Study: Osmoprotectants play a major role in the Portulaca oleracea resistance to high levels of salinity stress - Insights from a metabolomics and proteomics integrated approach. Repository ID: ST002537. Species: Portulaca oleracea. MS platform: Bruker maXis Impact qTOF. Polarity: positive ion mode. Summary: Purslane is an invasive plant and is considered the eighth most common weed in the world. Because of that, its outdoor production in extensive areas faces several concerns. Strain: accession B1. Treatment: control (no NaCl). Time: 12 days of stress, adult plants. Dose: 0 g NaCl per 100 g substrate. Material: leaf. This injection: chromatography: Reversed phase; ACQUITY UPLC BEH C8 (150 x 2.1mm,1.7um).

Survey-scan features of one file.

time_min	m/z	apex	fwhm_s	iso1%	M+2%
9.74	661.815	9.0e2	3	-	-
9.75	777.898	9.6e2	6	-	-
9.75	894.655	7.6e2	5	-	-
9.76	768.762	8.3e2	13	-	-
9.76	620.578	1.5e3	14	-	-
9.76	727.580	8.9e2	17	-	-
9.76	531.854	8.1e2	7	-	-
9.78	926.164	1.2e3	4	-	-
9.78	388.255	1.0e3	64	-	-
9.80	739.539	1.2e3	19	-	-
9.80	300.896	1.1e3	16	-	-
9.81	621.580	1.0e3	10	-	-
9.81	397.272	8.4e2	4	-	-
9.81	983.705	8.2e2	22	-	-
9.81	353.267	8.8e2	29	-	-
9.82	925.765	1.1e3	46	-	-
9.83	297.879	9.2e2	17	-	-
9.83	664.467	8.8e2	29	-	-
9.84	345.136	1.4e3	4	-	-
9.85	836.276	9.8e2	27	-	-
9.85	308.194	8.7e2	14	-	-
9.86	473.831	8.4e2	6	-	-
9.86	810.083	8.0e2	3	-	-
9.86	424.898	9.4e2	20	-	-
9.88	1013.229	9.6e2	7	-	-
9.88	816.596	8.1e2	4	125	-
9.89	377.326	7.9e2	12	-	-
9.91	855.624	9.9e2	22	-	-
9.91	680.482	9.7e2	5	-	-
9.91	299.258	9.3e2	5	-	-
9.91	1042.252	9.2e2	10	-	-
9.92	345.133	1.1e3	11	-	-
9.92	324.153	1.1e3	29	-	-
9.92	897.145	1.1e3	5	-	-
9.92	959.968	8.7e2	7	-	-
9.93	438.380	8.3e2	45	-	-
9.93	294.879	7.6e2	4	-	-
9.94	430.913	9.0e2	17	-	-
9.94	642.804	7.6e2	16	-	-
9.95	486.308	9.8e2	4	-	-
9.95	363.312	7.7e2	12	-	-
9.96	899.733	1.1e3	19	-	-
9.96	720.191	1.0e3	13	88	-
9.96	1042.751	7.9e2	5	-	-
9.97	716.570	8.8e2	19	-	-
9.97	983.708	8.0e2	5	-	-
9.97	894.320	7.9e2	4	-	-
9.97	531.857	7.9e2	5	-	-
9.98	781.061	1.0e3	2	-	-
9.99	378.902	9.3e2	12	-	-
10.01	898.729	1.4e3	19	-	-
10.01	739.204	1.1e3	14	-	-
10.01	810.081	8.7e2	10	-	-
10.01	838.602	1.1e3	10	-	-
10.02	719.858	8.8e2	14	-	-
10.02	700.511	7.9e2	3	-	-
10.02	836.611	7.8e2	7	-	-
10.04	722.518	1.1e3	20	-	-
10.04	1071.272	9.4e2	3	-	-
10.04	1012.730	9.4e2	8	-	-
10.04	473.831	8.4e2	6	-	-
10.04	550.630	8.2e2	16	-	-
10.04	1521.973	8.2e2	21	-	-
10.05	297.244	1.0e3	8	-	-
10.06	662.150	9.2e2	4	-	-
10.06	926.165	7.9e2	19	-	-
10.08	897.146	7.9e2	3	-	-
10.09	839.101	1.1e3	20	-	-
10.09	509.850	9.6e2	48	-	-
10.09	495.832	9.0e2	5	-	-
10.09	905.838	8.7e2	16	-	-
10.09	720.192	8.3e2	9	-	-
10.10	300.931	8.1e2	6	-	-
10.11	371.230	9.9e2	15	-	-
10.11	623.033	8.2e2	9	-	-
10.11	693.498	9.9e2	6	-	-
10.11	300.895	8.1e2	3	-	-
10.12	855.291	8.0e2	4	-	-
10.13	723.019	1.0e3	2	-	-
10.13	1013.230	7.9e2	15	-	-
10.14	752.040	8.5e2	10	-	-
10.15	816.929	1.1e3	73	-	-
10.15	987.777	8.8e2	11	-	-
10.15	522.600	8.6e2	3	-	-
10.15	367.115	8.5e2	11	-	-
10.16	549.408	1.1e3	45	-	-
10.16	836.278	8.0e2	3	-	-
10.16	797.582	1.4e3	17	-	-
10.16	739.540	1.1e3	36	77	-
10.16	984.207	8.7e2	10	-	-
10.17	356.911	1.7e3	14	-	-
10.17	430.914	1.1e3	4	-	-
10.17	758.554	1.0e3	24	-	-
10.17	817.264	9.9e2	9	-	-
10.17	308.195	9.5e2	16	-	-
10.17	306.895	8.2e2	6	-	-
10.18	473.830	9.3e2	6	-	-
10.19	925.664	9.8e2	28	-	-
10.19	1100.792	9.3e2	5	-	-
10.19	297.245	8.9e2	5	-	-
10.20	322.951	1.1e3	4	-	-
10.20	531.855	9.7e2	4	-	-
10.20	297.879	9.6e2	5	-	-
10.20	699.598	8.4e2	29	-	-
10.21	982.825	1.1e3	26	-	-
10.21	706.651	7.9e2	5	-	-
10.22	904.835	1.4e3	48	-	-
10.22	513.842	9.2e2	5	-	-
10.22	887.733	8.6e2	20	-	-
10.23	306.894	1.0e3	3	-	-
10.23	913.669	9.1e2	11	-	-
10.24	377.327	9.4e2	5	-	-
10.25	461.365	1.0e3	20	-	-
10.25	894.318	9.0e2	5	-	-
10.26	393.298	1.3e3	8	-	-
10.26	954.687	1.2e3	38	-	-
10.27	778.571	1.1e3	2	-	-
10.27	433.333	9.5e2	17	-	-
10.27	353.267	8.5e2	6	-	-
10.28	810.084	9.8e2	16	-	-
10.29	424.897	1.0e3	40	-	-
10.29	495.834	9.7e2	8	-	-
10.29	897.145	9.0e2	11	-	-
10.29	899.733	8.8e2	6	-	-
10.30	886.729	1.1e3	34	-	-
10.30	693.496	7.8e2	11	-	-
10.31	300.931	9.1e2	5	-	-
10.31	751.538	9.0e2	9	-	-
10.31	719.856	8.6e2	7	-	-
10.31	874.638	8.4e2	4	102	-
10.32	867.622	1.0e3	27	-	-
10.32	777.900	9.3e2	12	-	-
10.32	1041.746	8.2e2	4	-	-
10.35	758.553	9.4e2	15	-	-
10.35	983.826	8.4e2	15	-	-
10.36	836.276	1.1e3	13	-	-
10.36	681.494	1.1e3	12	-	-
10.36	378.901	9.7e2	15	-	-
10.36	909.790	7.7e2	9	-	-
10.36	781.061	8.7e2	10	-	-
10.37	838.602	1.1e3	16	-	-
10.38	300.894	8.0e2	3	-	-
10.39	306.895	1.2e3	21	-	-
10.39	868.124	1.1e3	46	-	-
10.39	780.559	9.2e2	45	-	-
10.40	955.187	1.1e3	38	-	-
10.40	300.897	1.0e3	14	-	-
10.41	797.245	1.1e3	3	-	-
10.41	926.166	9.4e2	25	-	-
10.41	479.241	7.9e2	4	-	-
10.41	720.193	9.0e2	13	-	-
10.41	835.941	7.9e2	7	-	-
10.41	367.116	7.8e2	12	-	-
10.42	739.873	1.2e3	8	-	-
10.42	1071.274	8.3e2	5	-	-
10.43	855.624	1.1e3	31	-	-
10.43	543.493	8.2e2	9	-	-
10.44	778.569	9.7e2	4	-	-
10.44	353.267	9.2e2	16	-	-
10.44	722.518	7.8e2	18	80	-
10.46	836.612	8.7e2	8	-	-
10.46	982.826	7.8e2	4	-	-
10.47	809.581	9.0e2	4	-	-
10.47	308.194	7.7e2	15	-	-
10.48	1013.229	1.1e3	19	-	-
10.49	1042.753	8.3e2	3	-	-
10.49	777.900	7.7e2	9	-	-
10.50	431.242	7.9e2	9	-	-
10.51	758.886	1.2e3	120	-	-
10.51	681.494	8.8e2	9	-	-
10.51	523.866	1.2e3	13	-	-
10.51	368.884	7.9e2	4	-	-
10.51	654.334	7.9e2	9	-	-
10.52	719.857	1.0e3	23	-	-
10.52	789.617	9.8e2	14	-	-
10.52	797.251	8.0e2	4	-	-
10.53	509.849	1.0e3	10	-	-
10.53	925.767	8.7e2	3	-	-
10.53	836.613	7.7e2	7	-	-
10.55	297.243	1.0e3	21	-	-
10.55	984.206	9.9e2	5	-	-
10.56	803.576	1.7e3	14	-	-
10.56	787.601	1.3e3	8	68	-
10.56	782.647	1.1e3	14	-	-
10.56	925.758	8.5e2	5	-	-
10.56	758.222	8.1e2	12	-	-
10.56	701.182	8.0e2	6	-	-
10.56	345.137	9.5e2	7	-	-
10.57	855.954	8.5e2	5	-	-
10.57	367.115	7.6e2	2	-	-
10.58	805.590	1.5e3	17	62	-
10.58	505.856	1.1e3	48	-	-
10.58	433.333	8.4e2	16	-	-
10.59	809.577	1.0e3	4	-	-
10.60	804.579	1.3e3	16	-	-
10.60	549.408	9.7e2	16	-	-
10.60	783.656	8.6e2	16	-	-
10.61	397.272	1.0e3	10	-	-
10.61	664.466	9.4e2	22	-	-
10.61	984.206	8.4e2	4	-	-
